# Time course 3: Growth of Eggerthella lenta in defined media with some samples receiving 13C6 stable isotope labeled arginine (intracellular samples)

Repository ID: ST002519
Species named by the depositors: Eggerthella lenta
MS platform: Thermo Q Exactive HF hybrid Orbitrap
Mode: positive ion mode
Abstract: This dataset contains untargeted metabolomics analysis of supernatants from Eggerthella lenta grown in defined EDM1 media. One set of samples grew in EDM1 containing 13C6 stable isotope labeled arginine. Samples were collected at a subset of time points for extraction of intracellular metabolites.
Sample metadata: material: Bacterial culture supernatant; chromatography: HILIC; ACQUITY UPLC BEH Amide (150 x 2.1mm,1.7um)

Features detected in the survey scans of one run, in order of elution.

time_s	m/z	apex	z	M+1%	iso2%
151	178.990	2.3e4	-	-	-
152	196.153	1.0e5	-	-	-
152	196.220	7.6e4	-	-	-
152	155.118	2.6e4	-	-	-
152	87.092	1.9e5	-	-	-
152	139.050	1.2e5	-	-	-
152	215.105	1.1e5	-	-	-
152	214.977	7.2e4	-	-	-
152	246.243	5.7e4	-	-	-
152	118.070	3.7e4	-	-	-
152	118.089	2.4e4	-	-	-
152	132.108	2.2e4	-	-	-
153	214.060	9.9e4	-	-	-
153	197.169	9.8e4	-	-	-
154	70.065	2.5e5	-	-	-
154	92.037	1.4e5	-	-	-
154	214.029	2.2e5	-	-	-
154	196.117	6.2e4	-	-	-
154	231.103	5.2e4	-	-	-
154	228.268	4.9e4	-	-	-
154	78.042	4.6e4	-	-	-
154	228.233	4.6e4	-	-	-
154	200.074	4.4e4	-	-	-
154	142.000	3.3e4	-	-	-
154	128.118	3.0e4	-	-	-
154	167.154	2.7e4	-	-	-
154	350.327	2.6e4	-	-	-
154	127.073	2.5e4	-	-	-
155	214.150	2.2e5	-	-	-
155	130.065	3.0e4	-	-	-
156	272.295	1.9e5	-	-	-
156	200.185	3.7e4	-	-	-
156	140.107	3.6e4	-	-	-
156	214.032	2.4e5	-	-	-
156	215.076	4.2e4	-	-	-
156	153.066	3.3e4	-	-	-
156	203.125	2.3e4	-	-	-
156	126.111	2.2e4	-	-	-
157	176.144	3.9e4	-	-	-
157	318.887	2.7e4	-	-	-
158	336.311	4.2e4	-	-	-
158	148.098	2.2e4	-	-	-
158	139.050	1.3e5	-	-	-
158	226.013	4.1e4	-	-	-
158	213.161	3.7e4	-	-	-
158	214.212	3.7e4	-	-	-
158	225.204	3.5e4	-	-	-
158	89.071	2.5e4	-	-	-
159	132.105	4.3e4	-	-	-
159	348.311	3.5e4	-	-	-
159	194.158	3.2e4	-	-	-
160	214.044	4.8e4	-	-	-
160	217.083	2.3e4	-	-	-
162	214.123	1.1e5	-	-	-
162	214.054	6.7e4	-	-	-
162	100.079	3.7e4	-	-	-
162	195.400	3.6e4	-	-	-
162	159.027	3.6e4	-	-	-
162	142.000	3.4e4	-	-	-
162	212.165	3.4e4	-	-	-
162	112.051	3.3e4	-	-	-
162	69.070	3.1e4	-	-	-
162	108.044	2.7e4	-	-	-
162	126.055	2.7e4	-	-	-
162	183.962	2.6e4	-	-	-
162	160.031	2.5e4	-	-	-
162	124.040	2.5e4	-	-	-
162	284.911	2.4e4	-	-	-
162	81.034	2.3e4	-	-	-
163	214.150	2.2e5	-	-	-
163	214.067	2.2e5	-	-	-
163	229.200	3.7e4	-	-	-
163	149.023	3.0e4	-	-	-
163	133.032	2.5e4	-	-	-
163	200.237	1.6e5	1	16	-
163	139.050	1.5e5	-	-	-
163	102.055	9.4e4	-	-	-
163	196.152	6.6e4	-	-	-
163	482.406	3.2e4	-	-	-
163	155.118	3.1e4	-	-	-
163	452.395	2.3e4	-	-	-
163	127.968	2.3e4	-	-	-
164	88.076	2.7e5	-	-	-
164	87.092	1.9e5	-	-	-
164	150.058	1.0e5	-	-	-
164	157.170	7.8e4	-	-	-
164	214.057	7.2e4	-	-	-
164	141.102	3.5e4	-	-	-
164	173.128	2.8e4	-	-	-
164	144.979	2.6e4	-	-	-
164	318.264	2.3e4	-	-	-
165	214.138	6.7e4	-	-	-
165	130.123	2.2e4	-	-	-
165	214.119	8.6e4	-	-	-
165	214.202	3.8e4	-	-	-
165	299.890	2.6e4	-	-	-
166	119.086	6.4e4	-	-	-
166	200.074	3.8e4	-	-	-
166	133.930	2.9e4	-	-	-
166	146.060	2.6e4	-	-	-
167	214.143	1.3e5	-	-	-
167	78.042	3.8e4	-	-	-
167	302.269	6.3e4	-	-	-
167	214.050	3.7e4	-	-	-
167	230.248	2.6e4	-	-	-
167	355.933	2.4e4	-	-	-
168	88.076	2.5e5	-	-	-
168	62.043	2.5e4	-	-	-
168	111.968	2.2e4	-	-	-
169	101.079	1.3e5	-	-	-
169	196.943	4.4e4	-	-	-
169	318.887	3.1e4	-	-	-
169	244.191	2.5e4	-	-	-
170	256.176	2.6e4	-	-	-
170	131.962	2.5e4	-	-	-
171	188.129	3.9e4	-	-	-
171	176.953	3.2e4	-	-	-
171	212.165	2.9e4	-	-	-
171	126.091	2.7e4	-	-	-
171	433.332	2.2e4	-	-	-
171	214.030	2.5e5	-	-	-
171	75.100	2.1e5	-	-	-
171	142.004	1.7e5	-	-	-
171	139.050	1.4e5	-	-	-
171	196.189	5.1e4	-	-	-
171	220.133	3.7e4	-	-	-
171	196.147	3.1e4	-	-	-
171	284.911	2.8e4	-	-	-
171	384.347	2.4e4	-	-	-
171	200.996	2.3e4	-	-	-
171	61.048	2.3e4	-	-	-
172	139.123	1.4e5	-	-	-
172	197.168	1.3e5	-	-	-
172	74.099	5.6e4	-	-	-
172	213.969	4.3e4	-	-	-
172	268.140	3.4e4	-	-	-
172	339.346	3.2e4	-	-	-
172	187.985	2.7e4	-	-	-
172	140.992	2.3e4	-	-	-
173	343.212	4.2e4	-	-	-
173	142.159	2.6e4	-	-	-
173	408.369	2.2e4	-	-	-
173	92.037	2.5e5	-	-	-
173	100.112	2.1e5	-	-	-
173	196.218	6.2e4	-	-	-
173	119.086	6.1e4	-	-	-
173	200.074	3.4e4	-	-	-
173	171.138	2.7e4	-	-	-
173	73.089	2.4e4	-	-	-
174	196.162	2.5e5	-	-	-
174	128.071	1.3e5	-	-	-
174	196.152	7.5e4	-	-	-
174	106.050	5.0e4	-	-	-
174	143.981	3.1e4	-	-	-
174	182.990	2.8e4	-	-	-
174	101.096	2.7e4	-	-	-
175	218.212	1.4e5	-	-	-
175	214.057	7.3e4	-	-	-
175	88.022	3.7e4	-	-	-
175	144.979	2.7e4	-	-	-
175	160.031	2.5e4	-	-	-
175	120.066	1.9e5	-	-	-
175	84.081	1.4e5	-	-	-
175	196.117	6.9e4	-	-	-
175	218.154	5.8e4	-	-	-
175	214.203	4.1e4	-	-	-
175	210.148	3.0e4	-	-	-
175	146.060	2.8e4	-	-	-
176	196.121	8.1e4	-	-	-
176	300.202	3.6e4	-	-	-
176	187.152	3.2e4	-	-	-
176	213.161	3.1e4	-	-	-
176	171.113	2.5e4	-	-	-
176	536.166	2.2e4	-	-	-
176	83.086	2.2e4	-	-	-
177	214.116	1.5e5	-	-	-
177	132.105	4.7e4	-	-	-
177	99.055	4.7e4	-	-	-
177	462.147	3.8e4	-	-	-
177	158.081	3.5e4	-	-	-
177	112.018	3.1e4	-	-	-
177	72.082	2.6e4	-	-	-
177	129.066	2.5e4	-	-	-
177	196.143	2.4e4	-	-	-
178	214.150	2.4e5	-	-	-
178	198.194	9.5e4	-	-	-
178	214.050	6.3e4	-	-	-
178	159.027	3.8e4	-	-	-
178	212.165	3.5e4	-	-	-
178	200.185	3.2e4	-	-	-
178	170.129	2.5e4	-	-	-
178	313.906	2.4e4	-	-	-
178	130.123	2.2e4	-	-	-
179	140.996	2.3e5	-	-	-
179	139.050	1.3e5	-	-	-
179	214.972	1.3e5	-	-	-
179	213.213	1.2e5	-	-	-
179	131.930	8.7e4	-	-	-
179	196.152	6.9e4	-	-	-
179	233.122	5.7e4	-	-	-
179	158.019	4.4e4	-	-	-
179	214.211	4.1e4	-	-	-
179	198.199	4.0e4	-	-	-
179	289.890	3.7e4	-	-	-
179	188.107	3.5e4	-	-	-
179	221.994	3.3e4	-	-	-
179	173.128	3.0e4	-	-	-
179	300.228	2.7e4	-	-	-
179	153.102	2.3e4	-	-	-
179	336.327	2.3e4	-	-	-
180	214.046	5.8e4	-	-	-
180	214.041	5.3e4	-	-	-
180	213.975	4.8e4	-	-	-
180	256.176	3.1e4	-	-	-
180	328.916	2.8e4	-	-	-
181	198.196	9.8e4	-	-	-
181	118.067	7.0e4	-	-	-
182	139.050	1.1e5	-	-	-
182	106.050	6.6e4	-	-	-
182	191.963	3.7e4	-	-	-
182	126.111	3.2e4	-	-	-
182	143.981	2.4e4	-	-	-
182	172.097	4.3e4	-	-	-
183	70.065	2.7e5	-	-	-
183	213.208	9.4e4	-	-	-
183	214.977	8.6e4	-	-	-
183	350.327	2.7e4	-	-	-
183	112.051	2.4e4	-	-	-
184	214.067	1.7e5	-	-	-
184	197.168	1.1e5	-	-	-
184	193.143	3.7e4	-	-	-
184	87.044	3.3e4	-	-	-
184	408.369	2.9e4	-	-	-
184	420.319	2.8e4	-	-	-
184	318.264	2.7e4	-	-	-
184	183.150	2.5e4	-	-	-
184	95.060	2.2e4	-	-	-
184	536.166	2.8e4	-	-	-
184	144.987	2.5e4	-	-	-
184	73.089	2.3e4	-	-	-
185	92.037	2.0e5	-	-	-
185	214.029	2.0e5	-	-	-
185	196.156	1.2e5	-	-	-
185	268.140	3.1e4	-	-	-
185	131.962	2.5e4	-	-	-
186	218.091	3.7e4	-	-	-
187	196.152	8.1e4	-	-	-
187	181.170	3.2e4	-	-	-
187	118.059	2.9e4	-	-	-
187	100.112	2.0e5	-	-	-
187	139.050	1.3e5	-	-	-
187	215.151	3.3e4	-	-	-
188	196.146	2.8e4	-	-	-
189	214.109	2.5e5	-	-	-
189	215.104	9.8e4	-	-	-
189	148.098	2.2e4	-	-	-
189	87.092	2.4e5	-	-	-
189	106.050	5.8e4	-	-	-
189	74.099	4.8e4	-	-	-
189	318.908	4.5e4	-	-	-
189	218.084	3.8e4	-	-	-
189	133.080	3.2e4	-	-	-
189	214.312	2.8e4	-	-	-
189	179.143	2.7e4	-	-	-
189	128.082	2.7e4	-	-	-
189	176.953	2.5e4	-	-	-
189	200.996	2.2e4	-	-	-
190	213.968	4.1e4	-	-	-
190	226.013	3.1e4	-	-	-
190	127.087	2.9e4	-	-	-
190	130.123	2.6e4	-	-	-
191	213.208	7.8e4	-	-	-
191	214.977	7.6e4	-	-	-
191	302.269	5.3e4	-	-	-
191	78.042	4.2e4	-	-	-
191	157.020	2.6e4	-	-	-
191	388.342	2.5e4	-	-	-
191	92.037	2.3e5	-	-	-
191	214.134	5.5e4	-	-	-
191	213.975	4.6e4	-	-	-
191	312.166	2.8e4	-	-	-
191	222.185	2.6e4	-	-	-
192	159.027	3.5e4	-	-	-
192	143.981	2.4e4	-	-	-
192	111.968	2.2e4	-	-	-
193	404.301	4.4e4	-	-	-
193	139.050	1.6e5	-	-	-
193	214.060	8.6e4	-	-	-
193	196.218	6.2e4	-	-	-
193	228.232	5.2e4	-	-	-
193	123.055	2.4e4	-	-	-
194	225.205	3.8e4	-	-	-
194	133.032	2.6e4	-	-	-
194	187.144	2.6e4	-	-	-
194	170.129	2.5e4	-	-	-
194	336.326	2.4e4	-	-	-
194	69.070	2.4e4	-	-	-
194	88.039	2.3e4	-	-	-
195	106.050	3.8e4	-	-	-
195	158.972	3.3e4	-	-	-
195	142.000	3.0e4	-	-	-
195	215.114	2.9e4	-	-	-
195	75.094	2.6e4	-	-	-
195	299.913	4.0e4	-	-	-
195	200.074	3.7e4	-	-	-
195	420.319	2.6e4	-	-	-
195	144.985	2.6e4	-	-	-
195	460.270	2.6e4	-	-	-
195	183.150	2.2e4	-	-	-
195	190.979	2.2e4	-	-	-
196	139.050	1.4e5	-	-	-
196	101.079	1.4e5	-	-	-
196	95.049	1.3e5	-	-	-
196	482.406	4.0e4	-	-	-
196	100.078	2.9e4	-	-	-
196	328.916	2.9e4	-	-	-
196	355.933	2.9e4	-	-	-
197	214.071	2.7e5	-	-	-
197	196.189	5.8e4	-	-	-
197	196.178	2.5e5	-	-	-
197	196.180	2.3e5	-	-	-
197	215.105	1.0e5	-	-	-
197	132.105	6.0e4	-	-	-
197	198.203	3.1e4	-	-	-
197	187.152	2.8e4	-	-	-
197	153.102	2.7e4	-	-	-
197	304.893	2.6e4	-	-	-
197	299.890	2.5e4	-	-	-
197	126.111	2.5e4	-	-	-
197	144.979	2.4e4	-	-	-
198	364.342	2.8e4	-	-	-
198	203.126	2.3e4	-	-	-
198	213.969	2.6e4	-	-	-
199	214.063	1.4e5	-	-	-
199	214.050	5.7e4	-	-	-
199	213.161	2.7e4	-	-	-
200	106.050	4.2e4	-	-	-
200	213.869	2.4e4	-	-	-
200	87.044	2.4e4	-	-	-
200	222.185	2.3e4	-	-	-
201	158.973	2.4e4	-	-	-
202	213.208	7.4e4	-	-	-
202	214.977	6.7e4	-	-	-
202	119.086	6.4e4	-	-	-
202	106.050	5.3e4	-	-	-
202	214.312	3.1e4	-	-	-
202	116.952	2.8e4	-	-	-
202	256.176	2.7e4	-	-	-
202	70.065	2.5e5	-	-	-
202	143.090	6.6e4	-	-	-
202	159.027	3.2e4	-	-	-
202	81.045	2.5e4	-	-	-
202	157.020	2.4e4	-	-	-
203	214.144	1.7e5	-	-	-
203	288.197	3.1e4	-	-	-
203	160.031	2.6e4	-	-	-
203	101.096	2.5e4	-	-	-
204	338.342	1.0e5	-	-	-
204	214.123	7.4e4	-	-	-
204	196.118	5.9e4	-	-	-
204	191.963	4.1e4	-	-	-
204	225.205	3.3e4	-	-	-
204	108.518	2.4e4	-	-	-
204	150.058	1.0e5	-	-	-
204	108.045	3.4e4	-	-	-
204	380.338	3.1e4	-	-	-
204	424.364	2.9e4	-	-	-
205	218.084	3.0e4	-	-	-
205	299.890	2.7e4	-	-	-
205	121.084	2.6e4	-	-	-
205	215.077	2.5e4	-	-	-
205	536.166	2.4e4	-	-	-
206	196.159	2.6e5	-	-	-
206	214.067	2.5e5	-	-	-
206	196.187	7.5e4	-	-	-
206	196.151	7.3e4	-	-	-
206	200.074	4.5e4	-	-	-
206	304.285	3.0e4	-	-	-
206	73.089	2.7e4	-	-	-
206	176.953	2.5e4	-	-	-
206	140.992	2.4e4	-	-	-
206	126.055	2.4e4	-	-	-
206	88.076	2.5e5	-	-	-
206	178.159	5.2e4	-	-	-
206	159.027	3.4e4	-	-	-
206	158.018	3.1e4	-	-	-
206	203.126	2.9e4	-	-	-
207	112.956	2.4e4	-	-	-
209	214.972	1.3e5	-	-	-
209	299.913	2.9e4	-	-	-
209	318.908	2.3e4	-	-	-
209	198.196	9.4e4	-	-	-
209	78.042	4.9e4	-	-	-
209	158.035	4.4e4	-	-	-
209	69.045	2.5e4	-	-	-
210	343.924	2.7e4	-	-	-
211	75.094	2.3e4	-	-	-
211	214.057	8.2e4	-	-	-
211	214.129	5.9e4	-	-	-
211	304.893	2.5e4	-	-	-
